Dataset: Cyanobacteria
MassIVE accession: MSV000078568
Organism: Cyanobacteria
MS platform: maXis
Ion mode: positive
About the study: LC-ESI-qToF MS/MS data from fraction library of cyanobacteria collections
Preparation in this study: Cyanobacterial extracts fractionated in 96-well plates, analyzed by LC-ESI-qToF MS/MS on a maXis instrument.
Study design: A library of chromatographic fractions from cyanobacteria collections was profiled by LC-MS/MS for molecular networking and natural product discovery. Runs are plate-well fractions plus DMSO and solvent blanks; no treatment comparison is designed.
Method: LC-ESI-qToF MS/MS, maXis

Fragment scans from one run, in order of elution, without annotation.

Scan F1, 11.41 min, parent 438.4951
m/z 210.119|100, 214.247|69, 220.988|83, 242.287|68, 301.175|71, 313.121|78, 320.904|77, 345.369|74, 371.163|91, 372.236|65, 388.851|78, 397.836|65, 408.229|91, 412.804|65, 435.234|72, 435.312|77, 435.454|75, 436.850|75.

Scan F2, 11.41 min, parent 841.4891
m/z 158.963|4, 226.951|25, 281.068|3, 299.072|4, 495.293|16, 496.296|3, 500.951|4, 535.276|5, 566.897|3, 771.489|5, 773.516|100, 774.520|46, 775.525|15, 795.501|4, 796.503|4, 838.021|4, 839.772|3, 841.491|6.

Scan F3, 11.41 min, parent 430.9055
m/z 141.165|6, 158.964|10, 226.952|100, 227.956|10, 242.849|5, 289.289|6, 294.941|6, 311.295|11, 318.932|6, 362.924|12, 367.075|8, 397.744|11, 416.260|5, 428.236|9, 428.453|5, 429.179|11, 429.250|22, 429.314|22.

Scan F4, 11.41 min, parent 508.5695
m/z 135.006|27, 190.012|27, 215.093|26, 256.257|23, 256.299|24, 257.277|27, 294.169|25, 318.801|23, 393.198|23, 425.136|29, 438.238|35, 441.291|100, 442.295|44, 443.386|25, 466.234|31, 469.326|68, 470.338|52, 504.333|34.

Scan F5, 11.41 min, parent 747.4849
m/z 109.105|45, 122.096|55, 137.137|56, 213.161|58, 257.098|49, 285.246|66, 311.925|50, 469.281|91, 470.282|68, 471.294|52, 472.889|46, 500.431|46, 519.289|100, 579.282|45, 744.522|54, 744.831|94, 745.434|78, 745.835|82.

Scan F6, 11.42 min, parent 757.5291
m/z 209.053|27, 226.954|46, 265.962|82, 286.144|27, 403.223|27, 405.860|31, 418.263|27, 430.905|44, 492.800|28, 512.137|27, 515.421|27, 557.848|28, 574.510|27, 753.791|28, 754.670|27, 755.108|29, 755.449|100, 755.528|37.

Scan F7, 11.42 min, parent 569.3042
m/z 158.965|90, 159.966|19, 223.869|16, 226.952|100, 280.318|21, 294.944|26, 305.149|18, 311.328|16, 362.928|44, 363.952|20, 430.914|47, 434.362|18, 458.942|20, 503.319|17, 527.419|24, 537.815|21, 566.369|28, 567.471|18.

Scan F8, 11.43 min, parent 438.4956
m/z 135.009|44, 158.834|42, 178.859|44, 186.222|42, 214.251|100, 216.931|53, 281.139|49, 317.212|41, 324.067|40, 378.230|48, 394.439|42, 404.652|41, 408.224|44, 417.732|43, 423.739|41, 433.742|42, 435.268|41, 436.327|41.

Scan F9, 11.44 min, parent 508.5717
m/z 193.824|43, 245.873|30, 256.297|37, 262.864|36, 264.285|31, 284.311|32, 437.246|29, 438.241|48, 441.302|63, 443.325|31, 467.422|33, 469.326|30, 470.317|33, 500.383|36, 505.779|32, 506.293|31, 506.349|29, 506.576|100.

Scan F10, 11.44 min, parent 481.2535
m/z 232.134|14, 239.263|14, 244.197|14, 251.127|14, 304.976|16, 395.127|14, 398.460|18, 408.190|13, 414.274|14, 427.191|14, 437.280|18, 441.297|100, 442.301|34, 446.763|14, 478.380|17, 478.508|15, 478.791|19, 479.243|21.

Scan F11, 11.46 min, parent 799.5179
m/z 185.042|7, 226.954|7, 243.084|6, 335.258|6, 337.274|13, 497.311|5, 499.329|5, 519.293|51, 520.299|19, 521.310|100, 522.312|25, 523.318|7, 735.499|6.

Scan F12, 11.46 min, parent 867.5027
m/z 226.953|5, 259.081|3, 519.290|16, 520.299|5, 521.311|15, 522.313|5, 559.288|6, 735.515|6, 799.537|100, 800.539|56, 801.543|17, 802.541|5, 821.521|3, 822.526|3, 865.606|4.

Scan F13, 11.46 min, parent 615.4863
m/z 95.052|13, 109.107|11, 119.087|11, 121.103|12, 135.113|10, 209.042|13, 221.160|11, 243.212|14, 261.225|17, 305.285|12, 335.258|15, 363.263|13, 409.268|12, 447.347|19, 597.486|22, 598.445|18, 612.437|15, 613.344|100.

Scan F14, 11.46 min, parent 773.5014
m/z 147.112|10, 166.168|11, 193.163|10, 218.105|10, 226.951|23, 335.257|10, 407.276|10, 430.910|17, 431.329|10, 495.295|17, 507.296|10, 519.288|25, 634.885|11, 759.539|10, 770.662|16, 770.844|10, 771.487|100, 771.584|11.

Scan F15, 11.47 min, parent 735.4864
m/z 121.100|50, 226.952|78, 241.110|56, 285.236|69, 362.927|60, 377.317|54, 430.914|100, 455.261|58, 469.276|82, 470.280|66, 507.293|73, 509.328|50, 570.315|60, 615.889|48, 665.455|65, 731.523|47, 732.833|76, 732.967|54.

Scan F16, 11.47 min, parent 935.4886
m/z 175.103|3, 226.953|6, 311.297|4, 335.262|3, 492.015|3, 520.301|4, 521.307|16, 522.315|4, 522.597|7, 523.339|4, 603.533|4, 702.863|3, 771.499|4, 799.536|100, 800.538|56, 801.546|15, 933.586|4, 933.627|4.

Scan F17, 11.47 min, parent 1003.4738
m/z 158.966|14, 181.168|10, 226.952|15, 494.569|11, 519.305|13, 521.303|18, 522.593|12, 541.273|11, 559.292|11, 569.318|10, 799.538|100, 800.538|68, 801.545|12, 802.548|14, 821.517|24, 822.520|18, 957.491|32, 958.496|12.

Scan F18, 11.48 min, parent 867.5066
m/z 226.951|3, 259.075|4, 438.512|3, 519.295|9, 521.310|10, 522.308|4, 523.322|3, 566.883|4, 799.533|100, 800.537|42, 801.540|17, 802.544|6, 821.530|4, 865.374|4.

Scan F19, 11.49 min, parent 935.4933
m/z 225.150|4, 226.950|11, 294.942|7, 392.881|4, 430.921|5, 455.303|4, 519.293|6, 521.307|17, 522.308|7, 522.601|5, 523.595|5, 702.854|5, 799.534|100, 800.533|47, 800.902|5, 801.540|24, 822.887|4, 933.613|5.

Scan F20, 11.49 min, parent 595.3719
m/z 107.969|26, 122.095|31, 158.966|43, 226.954|29, 252.872|40, 258.996|26, 262.098|26, 262.249|30, 320.864|28, 332.283|32, 392.101|26, 482.552|31, 525.289|100, 538.575|39, 558.542|37, 592.595|27, 593.322|36, 593.356|35.

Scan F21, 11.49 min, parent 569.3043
m/z 157.100|20, 158.964|67, 185.074|18, 221.129|20, 226.951|63, 227.206|27, 231.167|18, 275.167|20, 282.954|18, 294.941|26, 362.926|100, 430.914|35, 504.362|18, 530.456|19, 553.372|19, 566.585|18, 567.304|43, 567.609|18.

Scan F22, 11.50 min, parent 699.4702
m/z 158.965|3, 226.950|14, 271.075|3, 362.928|9, 415.941|3, 430.913|24, 498.898|8, 515.370|10, 520.515|3, 566.887|6, 669.508|3, 682.556|3, 683.562|3, 690.921|3, 697.442|7, 697.515|3, 697.653|3, 699.480|100.

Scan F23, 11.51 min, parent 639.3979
m/z 122.102|49, 160.087|50, 186.087|50, 200.951|52, 229.006|55, 265.971|71, 283.272|64, 294.940|50, 330.287|54, 362.924|57, 393.216|51, 410.252|51, 569.324|92, 570.321|67, 572.937|51, 574.024|53, 637.342|100, 637.404|81.

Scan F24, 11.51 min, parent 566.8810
m/z 157.140|15, 158.965|64, 165.064|16, 222.970|15, 226.952|100, 228.966|19, 287.139|25, 294.937|24, 295.955|15, 362.927|82, 363.936|15, 430.912|58, 464.276|16, 467.191|17, 495.859|16, 564.449|15, 565.336|19, 565.363|21.

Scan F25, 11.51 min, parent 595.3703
m/z 158.966|16, 226.954|28, 268.301|17, 340.353|8, 347.178|8, 362.925|16, 424.232|8, 435.194|8, 460.920|8, 472.690|8, 482.512|9, 492.547|11, 495.363|8, 509.263|9, 521.584|9, 525.285|25, 592.493|8, 595.378|100.

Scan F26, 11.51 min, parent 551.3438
m/z 136.123|15, 155.064|13, 226.256|12, 254.280|27, 325.205|15, 416.981|11, 439.188|11, 440.958|12, 480.984|11, 481.261|25, 482.255|16, 485.796|12, 507.244|12, 508.543|100, 509.555|31, 514.407|12, 532.506|12, 549.357|19.

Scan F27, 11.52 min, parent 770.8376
m/z 135.122|20, 158.964|38, 167.105|19, 174.079|20, 217.103|17, 226.952|74, 226.990|20, 227.956|18, 352.907|18, 362.934|31, 430.912|100, 495.283|20, 498.901|51, 499.903|20, 535.324|19, 566.897|41, 634.874|37, 767.496|28.

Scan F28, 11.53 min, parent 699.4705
m/z 158.963|32, 214.158|11, 226.953|63, 231.190|11, 252.265|11, 318.275|11, 362.926|38, 430.917|100, 431.914|20, 498.903|18, 502.497|12, 515.369|52, 566.888|16, 567.892|16, 632.875|11, 682.467|14, 697.422|11, 697.460|17.

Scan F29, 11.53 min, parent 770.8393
m/z 158.966|26, 191.168|10, 226.952|100, 243.088|13, 243.938|11, 287.151|12, 325.263|12, 362.927|22, 391.921|11, 430.916|45, 476.862|11, 498.909|28, 566.895|31, 567.893|11, 638.910|13, 702.864|21, 727.503|11, 767.541|11.

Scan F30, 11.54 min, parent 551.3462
m/z 226.254|20, 229.238|22, 256.253|20, 282.316|20, 287.155|20, 298.340|28, 314.231|20, 468.190|25, 469.237|25, 470.794|20, 481.262|41, 482.260|32, 508.544|100, 509.545|58, 510.553|20, 547.599|24, 548.526|24, 549.330|30.

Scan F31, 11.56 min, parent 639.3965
m/z 158.967|7, 199.091|7, 200.103|7, 226.956|17, 284.960|7, 338.159|6, 364.924|10, 371.170|7, 401.929|8, 417.153|6, 437.149|6, 445.160|7, 452.202|6, 569.313|17, 570.316|10, 636.876|11, 637.367|7, 639.406|100.

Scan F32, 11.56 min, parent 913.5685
m/z 158.968|56, 217.097|39, 226.955|70, 265.965|79, 371.004|40, 472.902|54, 475.898|39, 494.565|87, 495.573|42, 537.856|51, 575.370|45, 605.911|43, 631.324|67, 685.377|100, 751.514|44, 779.513|43, 908.784|41, 911.575|54.

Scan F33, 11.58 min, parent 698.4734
m/z 177.104|29, 189.143|23, 226.952|100, 244.152|27, 311.292|33, 362.922|62, 430.913|45, 430.984|28, 494.571|27, 498.901|34, 515.387|26, 566.886|77, 617.358|25, 651.716|30, 695.490|25, 696.011|62, 696.434|36, 696.520|42.

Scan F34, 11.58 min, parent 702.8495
m/z 158.966|19, 226.950|64, 247.205|8, 275.104|9, 362.931|21, 430.911|33, 440.219|8, 498.898|14, 515.360|12, 549.424|7, 566.878|8, 634.447|8, 637.527|9, 696.818|10, 698.985|57, 699.484|100, 699.990|17, 700.482|47.

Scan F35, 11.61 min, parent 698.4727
m/z 122.090|21, 226.950|100, 239.974|23, 243.174|24, 272.195|24, 281.174|25, 311.293|32, 376.269|22, 426.260|24, 430.915|54, 497.288|20, 498.897|40, 566.890|25, 634.379|24, 695.533|21, 696.008|21, 696.509|27, 696.624|32.

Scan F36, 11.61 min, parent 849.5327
m/z 98.110|19, 147.076|19, 158.965|20, 215.187|20, 226.951|78, 242.942|26, 243.082|19, 265.968|19, 345.990|20, 362.276|33, 461.212|21, 545.309|100, 546.309|47, 547.352|19, 698.459|20, 781.530|21, 807.986|19, 847.498|37.

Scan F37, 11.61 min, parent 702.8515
m/z 158.964|35, 226.952|83, 265.961|15, 269.207|9, 271.079|10, 407.373|10, 430.913|70, 430.992|10, 431.911|9, 433.268|9, 498.898|17, 566.885|14, 696.100|9, 698.474|12, 698.988|54, 699.488|100, 699.989|25, 700.492|45.

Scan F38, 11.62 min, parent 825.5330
m/z 91.046|5, 195.185|6, 226.950|12, 227.953|7, 335.254|6, 392.104|5, 488.899|6, 519.281|14, 520.267|5, 520.294|8, 547.325|15, 548.322|9, 556.849|7, 714.534|5, 761.517|16, 762.510|6, 821.520|6, 825.544|100.

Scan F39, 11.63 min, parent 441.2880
m/z 113.133|9, 129.986|9, 156.074|9, 213.198|11, 268.113|10, 284.298|9, 315.094|10, 316.123|9, 371.160|9, 394.302|9, 406.223|10, 437.859|9, 438.121|9, 438.237|16, 438.421|10, 438.500|78, 439.221|11, 439.507|100.

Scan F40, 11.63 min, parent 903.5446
m/z 158.966|19, 226.950|64, 362.923|29, 430.909|25, 473.236|27, 515.247|20, 516.249|15, 566.947|12, 575.262|33, 576.273|24, 634.878|19, 660.270|15, 661.302|47, 662.309|28, 770.846|25, 853.518|12, 870.552|12, 903.557|100.

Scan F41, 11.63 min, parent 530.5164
m/z 148.168|32, 158.965|29, 191.101|31, 226.741|24, 226.951|99, 246.745|25, 252.881|29, 256.131|23, 291.234|29, 362.933|27, 369.200|36, 370.945|35, 464.245|24, 500.286|30, 527.282|37, 527.828|24, 528.277|38, 528.546|100.

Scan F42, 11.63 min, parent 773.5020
m/z 158.962|15, 164.923|8, 226.951|44, 301.962|10, 309.175|8, 362.929|11, 385.197|9, 430.910|25, 498.895|25, 552.366|9, 566.885|20, 634.879|22, 702.866|9, 755.012|9, 770.536|11, 771.483|100, 771.588|9, 773.511|53.

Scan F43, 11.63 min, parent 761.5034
m/z 167.015|5, 226.950|7, 246.183|5, 265.964|16, 299.252|6, 314.996|5, 362.917|6, 430.909|10, 461.309|5, 469.271|7, 483.290|11, 484.291|6, 519.291|8, 697.474|7, 758.553|6, 758.863|6, 759.442|10, 761.513|100.

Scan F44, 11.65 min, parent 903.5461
m/z 226.952|68, 359.874|16, 362.929|33, 430.919|15, 460.226|18, 469.325|16, 515.239|28, 519.251|15, 522.596|22, 575.265|100, 576.264|29, 634.871|25, 661.300|69, 662.298|32, 663.313|20, 697.490|20, 702.863|47, 770.851|19.

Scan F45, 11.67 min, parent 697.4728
m/z 158.967|17, 183.174|23, 203.053|36, 211.204|16, 226.953|42, 243.084|23, 285.245|30, 313.272|18, 362.926|32, 430.914|24, 441.249|16, 469.277|100, 470.279|25, 497.309|40, 498.314|20, 498.911|16, 694.477|15, 695.569|16.

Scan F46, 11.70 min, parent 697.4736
m/z 117.087|35, 158.963|33, 226.953|72, 285.239|33, 303.258|34, 344.781|35, 362.930|60, 430.914|100, 441.249|68, 469.283|99, 470.277|46, 497.309|49, 498.306|49, 498.899|36, 566.884|46, 633.371|33, 694.480|56, 694.736|36.

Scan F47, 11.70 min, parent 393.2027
m/z 158.967|27, 226.954|100, 282.825|28, 290.288|23, 306.154|25, 325.063|21, 391.163|30, 391.195|65, 391.252|25, 391.327|26.

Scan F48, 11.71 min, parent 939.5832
m/z 158.965|33, 226.953|74, 362.925|39, 430.920|42, 494.552|25, 504.247|32, 522.596|100, 523.595|32, 534.266|25, 659.360|47, 660.361|26, 667.273|23, 684.362|30, 702.866|23, 703.885|38, 935.555|26, 936.557|45, 936.652|25.

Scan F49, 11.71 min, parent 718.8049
m/z 149.132|25, 167.005|19, 211.210|24, 218.928|19, 226.954|27, 237.224|19, 261.227|20, 315.114|18, 373.242|20, 441.251|20, 441.311|28, 447.913|21, 521.453|25, 559.330|23, 626.519|20, 683.456|23, 705.588|21, 718.814|100.

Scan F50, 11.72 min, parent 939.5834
m/z 226.949|32, 294.944|23, 313.275|24, 466.255|32, 494.570|22, 498.899|34, 504.238|42, 521.300|32, 522.596|95, 523.598|42, 659.360|100, 660.359|64, 683.365|60, 684.360|45, 777.543|26, 935.547|45, 936.556|44, 937.567|23.

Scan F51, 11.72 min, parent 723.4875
m/z 129.058|18, 151.148|16, 285.240|39, 292.244|17, 441.235|25, 442.264|27, 469.275|93, 470.282|68, 495.296|79, 496.297|37, 523.324|20, 561.453|57, 634.878|20, 685.434|100, 686.430|20, 709.577|18, 719.828|46, 720.816|24.

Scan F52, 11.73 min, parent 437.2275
m/z 131.075|81, 184.890|89, 243.932|85, 262.018|93, 275.112|87, 291.224|100, 300.964|69, 315.343|74, 321.877|63, 371.150|69, 375.273|89, 376.273|89, 421.267|76, 434.204|81, 434.246|74, 434.285|59, 435.288|93.

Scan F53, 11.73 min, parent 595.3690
m/z 193.123|70, 226.951|98, 313.272|86, 314.274|66, 320.954|58, 337.271|83, 338.276|61, 353.185|61, 362.925|97, 376.219|62, 392.938|66, 454.766|69, 464.530|60, 509.260|83, 525.289|100, 550.583|58, 592.445|64, 592.645|65.

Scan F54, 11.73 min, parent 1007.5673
m/z 158.959|7, 226.951|17, 378.763|5, 430.919|8, 474.939|5, 494.555|9, 495.568|4, 634.881|5, 654.927|5, 659.365|11, 672.539|4, 702.863|7, 777.546|5, 939.598|100, 940.604|62, 940.695|7, 941.607|20, 942.613|5.

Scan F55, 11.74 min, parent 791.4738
m/z 226.950|11, 243.088|9, 431.931|12, 469.273|26, 469.332|11, 495.283|12, 496.302|11, 511.290|14, 521.305|9, 561.307|14, 723.502|100, 724.502|62, 725.502|43, 727.453|14, 745.475|18, 787.528|17, 788.529|16, 789.515|35.

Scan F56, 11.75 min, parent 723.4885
m/z 153.094|9, 157.121|9, 203.053|13, 211.214|10, 285.244|20, 311.263|13, 349.181|11, 441.249|9, 469.275|100, 470.278|21, 495.294|45, 496.298|19, 497.307|10, 523.321|11, 685.439|23, 719.817|11, 720.831|15, 721.458|10.

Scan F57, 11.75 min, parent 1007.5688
m/z 226.955|7, 265.960|4, 403.131|4, 461.153|5, 659.201|4, 659.357|5, 660.365|7, 683.369|5, 684.354|4, 752.939|4, 770.843|5, 838.854|6, 939.601|100, 940.602|36, 941.606|25, 942.623|6, 961.589|4, 1005.743|4.

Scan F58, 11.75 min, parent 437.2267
m/z 173.074|49, 193.077|54, 208.984|43, 214.263|45, 238.884|64, 262.147|54, 300.965|100, 320.866|59, 355.143|44, 371.269|49, 375.271|44, 388.855|40, 415.436|51, 423.259|48, 434.283|75, 434.321|52, 435.234|44, 435.294|87.

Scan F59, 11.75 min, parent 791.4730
m/z 158.967|11, 219.205|10, 226.955|12, 438.494|11, 469.277|13, 497.313|11, 508.536|12, 512.288|13, 667.410|10, 723.503|100, 724.506|69, 725.502|16, 727.465|11, 745.462|12, 787.469|14, 787.525|21, 788.527|27, 789.511|37.

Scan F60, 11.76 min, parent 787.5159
m/z 99.044|9, 123.102|8, 125.106|10, 217.102|8, 226.948|14, 242.927|15, 495.293|12, 511.292|14, 512.285|14, 519.281|13, 522.582|9, 523.488|9, 698.476|8, 723.499|100, 724.505|40, 782.587|9, 783.517|9, 783.578|8.
